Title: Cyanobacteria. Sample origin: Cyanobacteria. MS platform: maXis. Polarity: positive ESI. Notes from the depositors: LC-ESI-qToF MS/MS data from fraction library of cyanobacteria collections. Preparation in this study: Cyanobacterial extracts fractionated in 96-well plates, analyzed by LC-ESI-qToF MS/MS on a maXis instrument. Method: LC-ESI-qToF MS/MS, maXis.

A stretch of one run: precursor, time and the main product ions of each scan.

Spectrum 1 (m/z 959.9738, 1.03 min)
strong (>30%): 959.967
medium (5-30%): 467.368 595.131 726.635 732.123 765.649 767.257 775.094 830.030 947.140

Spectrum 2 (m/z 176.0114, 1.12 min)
strong (>30%): 97.994 101.003 107.000 116.004 137.002 146.007
medium (5-30%): 100.076 117.005 125.011 138.001

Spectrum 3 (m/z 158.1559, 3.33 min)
strong (>30%): 97.994 106.999 107.998 116.006 137.002 146.007 158.155
medium (5-30%): 98.989 102.092 117.003

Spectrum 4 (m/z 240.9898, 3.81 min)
strong (>30%): 162.973 239.164
medium (5-30%): 164.965 168.821 175.068 180.984 182.975 200.102 201.105 220.034

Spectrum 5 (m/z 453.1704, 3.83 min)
strong (>30%): 453.167
medium (5-30%): 123.116 267.266 270.225 335.949 376.886 391.202 417.232 422.988 435.029

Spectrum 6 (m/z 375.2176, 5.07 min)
strong (>30%): 375.216
medium (5-30%): 185.128 196.088 217.068 218.917 235.137 269.157 286.019 288.160 336.916

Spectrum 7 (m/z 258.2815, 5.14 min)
strong (>30%): 258.279
medium (5-30%): 163.114 179.967 180.939 186.920 203.057 204.136 243.163 256.105 256.261

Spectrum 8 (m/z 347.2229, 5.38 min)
strong (>30%): 347.219
medium (5-30%): 144.105 204.762 221.957 249.146 263.137 280.119 289.225 291.154 322.884

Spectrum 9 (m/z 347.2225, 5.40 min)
strong (>30%): 347.219
medium (5-30%): 97.069 111.037 123.120 136.829 161.137 191.081 248.841 249.145 345.245

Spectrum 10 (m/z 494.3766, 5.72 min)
strong (>30%): 336.242 336.744
medium (5-30%): 309.173 309.224 318.231 318.730 327.183 327.238 327.737 337.244

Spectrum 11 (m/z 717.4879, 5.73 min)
strong (>30%): 309.174 401.219
medium (5-30%): 327.184 339.247 397.266 399.290 402.224 403.235 419.232 717.484

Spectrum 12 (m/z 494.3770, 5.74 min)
strong (>30%): 336.242 336.745
medium (5-30%): 304.719 309.174 318.232 319.234 327.185 327.234 327.738 337.243

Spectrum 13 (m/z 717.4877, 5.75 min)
strong (>30%): 401.221
medium (5-30%): 291.165 309.173 310.176 327.184 339.251 399.287 402.225 419.234 717.486

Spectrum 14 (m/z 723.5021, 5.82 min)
strong (>30%): 339.251
medium (5-30%): 340.254 407.236
weak (<5%): 309.175 341.255 365.137 408.236

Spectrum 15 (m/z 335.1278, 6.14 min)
strong (>30%): 335.125
medium (5-30%): 143.087 202.253 235.143 247.136 258.278 279.866 293.840 313.206 333.205

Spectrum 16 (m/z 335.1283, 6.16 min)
strong (>30%): 335.125
medium (5-30%): 136.129 197.819 209.120 246.155 258.279
weak (<5%): 123.047 279.156 295.166 333.113

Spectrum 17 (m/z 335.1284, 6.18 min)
strong (>30%): 335.125
medium (5-30%): 165.087 246.159 247.163 333.202
weak (<5%): 220.093 259.130 261.143 278.142 279.121

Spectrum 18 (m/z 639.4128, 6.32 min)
strong (>30%): 639.407
medium (5-30%): 333.203
weak (<5%): 261.144 276.133 331.192 349.198 353.956 365.148 371.155 561.182

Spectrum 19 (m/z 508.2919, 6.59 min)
strong (>30%): 508.288
medium (5-30%): 162.066 228.790 229.070 248.122 333.030 362.205 362.245 367.194 465.249

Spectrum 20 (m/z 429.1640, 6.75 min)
strong (>30%): 429.159
medium (5-30%): 221.939 260.252 284.167 289.916 291.182 301.172 365.152 365.209 395.292

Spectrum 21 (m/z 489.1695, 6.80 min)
strong (>30%): 487.168 489.165
medium (5-30%): 293.207
weak (<5%): 311.221

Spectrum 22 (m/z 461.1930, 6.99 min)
strong (>30%): 356.117 357.123
medium (5-30%): 325.156 326.161 339.139 340.133 358.118 428.212 429.207 461.199

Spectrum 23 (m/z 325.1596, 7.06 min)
strong (>30%): 325.156
medium (5-30%): 119.084 177.130 187.119 207.103 218.911 286.311 292.135 294.283 316.295

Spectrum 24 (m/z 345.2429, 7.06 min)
strong (>30%): 345.241
medium (5-30%): 126.044 150.034 164.051 193.084 201.123 261.142 281.246 311.243 343.083

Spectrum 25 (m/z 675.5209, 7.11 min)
strong (>30%): 345.240 353.267
medium (5-30%): 346.245 347.222 354.270
weak (<5%): 317.188 319.229 343.164 528.843 564.851

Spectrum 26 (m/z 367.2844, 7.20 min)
strong (>30%): 367.284
medium (5-30%): 231.141 233.139 279.137 282.328 283.118 287.309 291.076 297.152 365.133

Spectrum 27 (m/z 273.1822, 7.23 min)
strong (>30%): 273.179
medium (5-30%): 79.992 95.084 138.131 161.137 184.214 230.222 236.084 258.128 263.179

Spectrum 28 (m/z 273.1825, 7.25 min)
strong (>30%): 273.180
medium (5-30%): 123.115 193.193 194.199 211.207 229.214 230.217 231.223 271.318
weak (<5%): 115.098

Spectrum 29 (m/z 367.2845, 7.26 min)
strong (>30%): 367.282
medium (5-30%): 193.170 283.138 301.145 324.158 325.180 342.171 344.175 365.141 365.257

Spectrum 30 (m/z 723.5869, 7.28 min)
strong (>30%): 267.164 273.180 285.174 303.184 495.374 496.374
medium (5-30%): 385.232 513.381 514.395 591.358

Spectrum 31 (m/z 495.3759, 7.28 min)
strong (>30%): 267.162 285.174 303.185 362.292 371.299 371.799 495.371
medium (5-30%): 229.218 363.294 372.308

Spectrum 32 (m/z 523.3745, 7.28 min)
strong (>30%): 273.180 523.370
medium (5-30%): 274.182 275.186 385.233 386.242 411.262 481.377
weak (<5%): 482.358 499.390

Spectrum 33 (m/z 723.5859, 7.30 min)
strong (>30%): 267.163 273.180 285.174 303.186 361.234 385.237 495.375 653.326
medium (5-30%): 268.168 723.586

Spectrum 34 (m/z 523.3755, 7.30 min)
strong (>30%): 273.180 523.368
medium (5-30%): 193.197 274.183 352.101 385.233 495.301 495.380
weak (<5%): 334.211 425.230

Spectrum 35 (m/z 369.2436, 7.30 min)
strong (>30%): 369.241
medium (5-30%): 141.957 144.983 197.083 267.162 273.180 303.154 367.171 367.223 367.279

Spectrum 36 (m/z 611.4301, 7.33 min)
strong (>30%): 383.217 384.221
medium (5-30%): 267.166 295.162 301.179 337.179 345.178 359.213 361.229 476.407

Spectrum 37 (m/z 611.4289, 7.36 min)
strong (>30%): 383.218 384.221
medium (5-30%): 249.152 273.179 289.147 343.219 361.236 379.266 385.222 565.406

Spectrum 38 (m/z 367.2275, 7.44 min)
strong (>30%): 367.226
medium (5-30%): 147.117 177.131 235.132 365.135 365.267
weak (<5%): 156.094 233.081 310.230 315.160

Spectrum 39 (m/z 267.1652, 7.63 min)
strong (>30%): 229.216
medium (5-30%): 95.091 111.123 149.130 153.125 183.030 211.204 247.228 265.133 267.166

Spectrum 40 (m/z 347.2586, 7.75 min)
strong (>30%): 347.255
medium (5-30%): 117.070 161.142 192.112 211.047 235.204 263.902 285.168 327.240 339.207

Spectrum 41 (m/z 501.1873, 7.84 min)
strong (>30%): 501.183
medium (5-30%): 123.116 148.864 154.099 167.031 226.951 255.150 478.276 492.266 498.765

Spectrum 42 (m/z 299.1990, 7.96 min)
strong (>30%): 299.195
medium (5-30%): 235.206
weak (<5%): 164.920 219.104 232.246 235.139 238.235 253.216 257.105 262.910

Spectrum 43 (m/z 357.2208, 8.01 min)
strong (>30%): 357.217
medium (5-30%): 321.239 355.262
weak (<5%): 109.100 259.116 265.258 318.227 318.733 322.243 322.287

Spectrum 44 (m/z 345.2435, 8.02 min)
strong (>30%): 137.064 177.097 203.119 223.168 265.200 283.213 284.207 286.086 301.209 343.225

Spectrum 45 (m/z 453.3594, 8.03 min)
strong (>30%): 453.355
medium (5-30%): 95.085 117.070 144.095 173.101 262.166 357.217 388.260 409.234 451.249

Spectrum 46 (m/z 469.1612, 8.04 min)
strong (>30%): 466.534 469.157
medium (5-30%): 107.043 121.103 214.090 218.204 331.237 357.219 467.346 467.535

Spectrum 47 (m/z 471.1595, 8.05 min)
strong (>30%): 469.156 471.155
medium (5-30%): 255.169 275.201 335.223 357.216 359.211 373.178 467.530 469.340

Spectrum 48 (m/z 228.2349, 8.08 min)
strong (>30%): 228.233
medium (5-30%): 90.976 124.904 146.087 165.107 173.095 176.125 178.110 182.110 208.182

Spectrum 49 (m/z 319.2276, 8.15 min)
strong (>30%): 319.225
medium (5-30%): 111.081 144.088 156.101 191.186 192.081 262.146 277.215 281.180 306.835

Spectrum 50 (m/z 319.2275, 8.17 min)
strong (>30%): 319.224
weak (<5%): 141.091 197.084 214.166 229.115 235.909 259.247 278.114 317.136 317.226

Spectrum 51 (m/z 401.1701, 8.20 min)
strong (>30%): 321.240 401.166
medium (5-30%): 282.168 287.196 319.218 322.243 325.211 327.737 399.308
weak (<5%): 398.301

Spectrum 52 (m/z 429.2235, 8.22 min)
strong (>30%): 429.219
weak (<5%): 105.069 137.132 224.102 226.950 255.042 306.256 331.198 333.182 409.366

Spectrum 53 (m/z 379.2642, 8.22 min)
strong (>30%): 235.207 379.262
medium (5-30%): 139.115 161.134 207.206 217.192 223.025 236.203 281.245 377.273

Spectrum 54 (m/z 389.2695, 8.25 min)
strong (>30%): 389.266
medium (5-30%): 149.027 179.067 224.099 263.162 279.163 302.222 358.105 368.850 384.192

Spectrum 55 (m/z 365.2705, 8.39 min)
strong (>30%): 263.162 365.267
medium (5-30%): 110.034 149.093 222.159 223.166 277.184 319.189 347.257 363.248

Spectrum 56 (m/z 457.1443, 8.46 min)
strong (>30%): 455.138 457.138
medium (5-30%): 171.119 211.205 261.188 262.185 321.245 322.243 454.256 455.236

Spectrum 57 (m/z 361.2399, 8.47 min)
strong (>30%): 321.237
medium (5-30%): 124.998 226.954 235.138 286.307 318.759 327.737 339.232 359.255 359.296

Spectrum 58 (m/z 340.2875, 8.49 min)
strong (>30%): 340.283
medium (5-30%): 149.129 155.103 188.955 253.233 296.243 309.168 318.232 337.259 338.748

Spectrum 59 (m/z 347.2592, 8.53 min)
strong (>30%): 347.256
medium (5-30%): 129.091 175.041 179.107 219.098 231.228 250.192 268.268 307.228 345.244

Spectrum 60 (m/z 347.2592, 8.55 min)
strong (>30%): 347.256
medium (5-30%): 345.234
weak (<5%): 105.069 123.124 143.041 256.882 267.168 303.235 318.184 331.259
